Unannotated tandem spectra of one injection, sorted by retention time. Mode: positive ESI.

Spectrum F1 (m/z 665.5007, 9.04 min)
101.9385	53
129.9735	207
147.9862	961
262.2387	32
300.2776	33
327.2171	56
359.2047	43
538.5157	122
539.5188	41
540.4739	968
541.4763	364
542.4785	65
558.4841	999
559.4861	338
560.4904	69
662.4551	35
663.4511	57
665.5001	928

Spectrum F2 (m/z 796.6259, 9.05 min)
104.0742	49
184.0505	999
185.0538	60
796.6259	61

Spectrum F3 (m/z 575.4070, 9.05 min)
93.0359	31
95.0509	30
107.0516	24
109.0684	29
119.0546	27
121.0703	49
123.0504	26
123.0872	35
131.0575	28
133.0729	37
145.0734	28
147.0897	39
159.0574	24
159.0910	59
161.1091	26
171.0918	26
173.1122	30
185.1093	42
199.1254	24
289.1633	419
290.1671	96
325.2027	32
572.3898	27
572.4329	42
573.3963	87
573.4398	60
573.4948	61
575.4066	999

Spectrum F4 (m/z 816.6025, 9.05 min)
104.0745	213
132.0733	72
146.9544	70
184.0504	229
257.1957	15
472.3605	14
551.4998	12
587.4355	13
613.5473	20
614.5509	14
633.5258	29
635.5463	50
636.5402	16
664.4857	13
687.4864	28
745.4917	13
746.4886	19
757.5197	70
758.5187	42
759.5320	156
760.5344	74
761.5201	12
798.5933	246
799.5969	167
800.5998	39
813.5538	38
814.5926	109
816.6008	999

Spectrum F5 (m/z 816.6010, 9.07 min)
86.0613	32
104.0746	145
105.0788	19
132.0738	62
146.9553	71
184.0512	193
185.0552	35
356.1786	12
391.2756	12
614.5504	17
633.5230	31
635.5356	47
636.5377	20
687.4871	25
745.4833	28
757.5189	95
758.5192	33
759.5329	158
760.5373	84
798.5913	234
799.5924	125
800.6050	21
801.5969	13
813.5616	22
813.6194	17
814.5898	181
814.7261	20
816.6022	999

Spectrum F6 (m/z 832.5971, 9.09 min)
104.0748	225
132.0734	173
147.9895	61
184.0508	124
309.2279	66
348.1539	131
390.2191	52
472.3602	62
499.3355	63
540.4781	102
544.3813	156
584.4166	64
624.4484	288
625.4448	117
626.4544	56
665.4974	248
666.4586	462
667.4614	206
706.4893	999
707.4919	439
708.4952	94
746.5262	136
814.5897	167
815.5967	85
828.6502	155
829.6425	336
830.6490	195
832.5999	893

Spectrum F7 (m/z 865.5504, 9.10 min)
135.0885	60
184.0510	37
215.1602	52
307.2139	999
308.2180	186
309.2202	33
469.2745	182
470.2767	40
685.6157	50
795.5046	34

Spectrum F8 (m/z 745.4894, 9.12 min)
184.0504	736
185.0546	44
428.3652	39
493.2731	248
494.2795	67
745.4890	999

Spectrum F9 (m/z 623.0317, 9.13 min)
165.1397	60
207.1538	52
262.2371	46
269.9203	38
289.9278	45
331.9445	73
351.9496	68
393.9620	175
413.9694	87
415.9662	92
455.9818	160
457.9776	56
475.9897	138
477.9843	315
540.0031	808
541.0065	93
558.0128	235
621.4146	44
623.0321	999

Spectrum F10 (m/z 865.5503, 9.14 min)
135.0885	54
184.0495	54
215.1595	33
307.2143	999
308.2170	235
309.2178	34
332.2845	43
469.2755	174
470.2790	59
685.6113	42

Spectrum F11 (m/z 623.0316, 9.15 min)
84.9926	41
262.2365	54
269.9215	41
287.9346	50
289.9299	62
291.1439	43
309.9388	37
331.9425	107
341.1984	108
351.9502	96
352.9343	37
353.9464	44
371.9590	36
373.9559	44
393.9615	158
413.9692	138
415.9635	151
455.9827	171
457.9792	60
475.9901	155
477.9857	307
478.9833	53
540.0036	848
541.0029	79
558.0146	262
623.0322	999

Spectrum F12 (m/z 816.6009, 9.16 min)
86.0594	39
104.0743	212
132.0736	87
146.9543	106
184.0504	277
472.3542	15
499.3348	43
611.5406	17
613.5522	33
614.5580	30
633.5471	15
635.5383	119
636.5385	49
687.4904	14
745.4915	29
746.4774	14
757.5187	83
758.5243	44
759.5342	367
760.5384	148
761.5413	41
798.5922	257
799.5980	187
800.6033	56
813.5190	13
813.5912	25
814.5879	284
816.6025	999

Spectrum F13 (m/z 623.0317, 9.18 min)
165.1382	43
262.2365	38
331.9430	102
351.9445	55
353.1602	38
393.9619	161
413.9689	105
415.9657	105
455.9814	153
457.9797	41
475.9886	162
477.9843	311
478.9831	41
540.0036	753
541.0066	101
558.0156	263
565.3851	47
621.4155	70
623.0324	999

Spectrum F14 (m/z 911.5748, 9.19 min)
104.0747	49
132.0744	16
184.0500	36
304.0774	20
419.2478	51
515.2591	371
516.2612	117
517.2618	26
533.2709	25
563.3000	20
577.4089	18
597.4401	19
639.2772	19
655.3265	29
656.3218	18
659.3683	56
745.4863	134
746.4904	45
747.4948	22
749.5211	17
908.5922	23
908.6414	20
908.7956	22
909.5518	38
909.5966	34
909.7121	19
909.7936	19
911.5751	999

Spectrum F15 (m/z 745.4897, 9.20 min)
184.0507	402
185.0536	21
313.2615	26
489.2415	74
490.2438	17
497.3049	177
498.3095	44
745.4891	999

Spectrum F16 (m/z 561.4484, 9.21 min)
85.0649	44
95.0504	42
105.0372	48
109.0696	36
119.0542	49
121.0713	88
131.0560	36
133.0727	186
135.0888	62
145.0739	52
147.0902	183
157.0764	36
171.0918	70
187.1241	45
203.1593	78
213.1441	267
214.1485	37
231.1557	270
232.1605	42
234.0913	36
239.2196	61
305.1982	205
306.2010	42
313.2613	999
314.2650	178
501.3554	35
559.3948	35
559.4234	37

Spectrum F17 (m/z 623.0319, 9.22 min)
289.9303	43
331.9424	59
351.9496	52
373.9552	37
393.9634	140
413.9690	96
415.9663	89
455.9827	152
457.9789	45
475.9890	155
477.9851	279
540.0034	782
541.0089	69
558.0145	264
623.0321	999

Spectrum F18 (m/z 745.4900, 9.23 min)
184.0507	815
185.0544	49
313.2607	32
489.2422	92
497.3057	200
498.3075	60
745.4904	999

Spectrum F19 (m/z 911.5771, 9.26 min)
104.0737	5
313.2622	8
314.2657	7
518.3434	11
655.3310	28
656.3315	11
659.3621	74
660.3691	25
749.5261	16
911.5770	999

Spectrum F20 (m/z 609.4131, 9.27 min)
84.9926	163
95.0508	18
97.0671	34
107.0552	16
109.0687	15
121.0700	18
135.0887	16
144.0742	45
177.1398	50
195.1529	85
239.2183	24
257.2303	33
297.1922	234
298.1964	43
309.1671	18
323.1856	29
324.1911	18
325.1987	13
341.1950	15
353.1606	119
354.1651	19
355.1778	48
356.1794	15
356.2696	24
357.1950	21
371.1720	17
607.4129	55
609.4122	999

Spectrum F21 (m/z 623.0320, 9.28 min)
289.9280	60
331.9420	95
351.9489	75
393.9619	171
413.9702	98
415.9645	112
455.9822	148
457.9807	52
475.9896	204
477.9837	284
540.0030	849
541.0074	93
558.0149	266
621.4126	38
623.0311	999

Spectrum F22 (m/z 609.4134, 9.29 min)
84.9923	229
95.0513	32
97.0679	29
107.0531	21
109.0705	26
111.0493	23
121.0714	39
144.0746	49
161.1054	21
177.1395	72
195.1512	89
239.2200	57
257.2299	40
297.1924	359
298.1960	51
309.1688	29
327.1823	31
341.1965	23
353.1624	206
354.1648	39
355.1758	109
356.2690	62
357.1917	77
371.1728	28
606.4224	28
606.4630	23
607.4103	108
609.4127	999

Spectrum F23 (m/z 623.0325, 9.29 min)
289.9294	45
329.9450	40
331.9442	81
351.9489	46
371.2108	49
393.9637	183
413.9692	99
415.9663	97
455.9804	164
457.9733	40
475.9885	166
477.9853	308
478.9837	43
540.0029	805
541.0068	81
558.0140	275
621.4177	39
623.0322	999

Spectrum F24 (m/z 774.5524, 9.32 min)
184.0502	141
185.0535	8
346.2619	16
518.4924	5
594.4894	5
612.4973	16
613.4988	5
771.5075	30
771.6084	5
772.5076	18
772.6025	6
774.5531	999

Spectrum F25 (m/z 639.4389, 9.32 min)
262.2364	299
280.2471	92
339.1826	58
353.1982	999
354.2023	225
500.4791	521
501.4824	79
518.4897	456
519.4943	62
639.4391	396

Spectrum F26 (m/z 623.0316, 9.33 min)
289.9275	41
331.9409	93
351.9502	70
353.9450	41
373.9582	45
393.9624	156
413.9676	90
415.9647	109
455.9815	168
457.9766	49
475.9889	194
477.9840	312
540.0034	829
541.0028	78
558.0145	300
623.0310	999

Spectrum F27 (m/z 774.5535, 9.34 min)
184.0504	109
185.0536	9
346.2608	22
612.4960	21
613.5019	8
771.5106	20
772.5111	15
774.5531	999

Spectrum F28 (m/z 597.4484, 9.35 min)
84.9934	8
119.0556	7
121.0712	9
131.0577	8
133.0736	11
159.0912	9
215.1220	11
257.1369	11
308.1993	25
309.2024	15
311.1905	8
339.1826	45
340.1857	11
341.1984	174
342.2019	36
343.2148	21
381.2299	23
423.2805	7
479.3412	8
495.3418	14
509.3561	23
510.3613	9
523.3694	11
537.3875	8
551.4034	19
594.4245	19
595.4354	161
597.4481	999

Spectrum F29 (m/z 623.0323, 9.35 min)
289.9281	45
331.9417	106
341.1979	79
351.9492	91
353.9439	39
357.1938	48
367.1790	37
373.9573	41
393.9630	169
413.9695	132
415.9639	121
455.9814	163
457.9775	43
475.9889	171
477.9838	308
540.0034	844
541.0063	75
558.0134	265
621.4413	37
623.0314	999

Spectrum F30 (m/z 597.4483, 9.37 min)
121.0715	6
147.0910	6
149.1041	5
173.1064	6
191.0846	5
308.1984	9
309.2061	8
339.1819	20
340.1872	9
341.1976	110
342.2023	30
343.2108	14
381.2283	8
495.3394	24
594.4193	14
595.4343	96
597.4484	999

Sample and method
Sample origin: Sarcophyton glaucum
MS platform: maXis
Latitude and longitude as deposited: 7.08 N, 134.26 E
Method: C18 reverse phase, ESI positive, maXis
Genotype: clade D
Material: soft coral tissue, dried
Extract: dichloromethane-methanol (1:1)
Title: Sarcophyton coral samples from Palau
Accession: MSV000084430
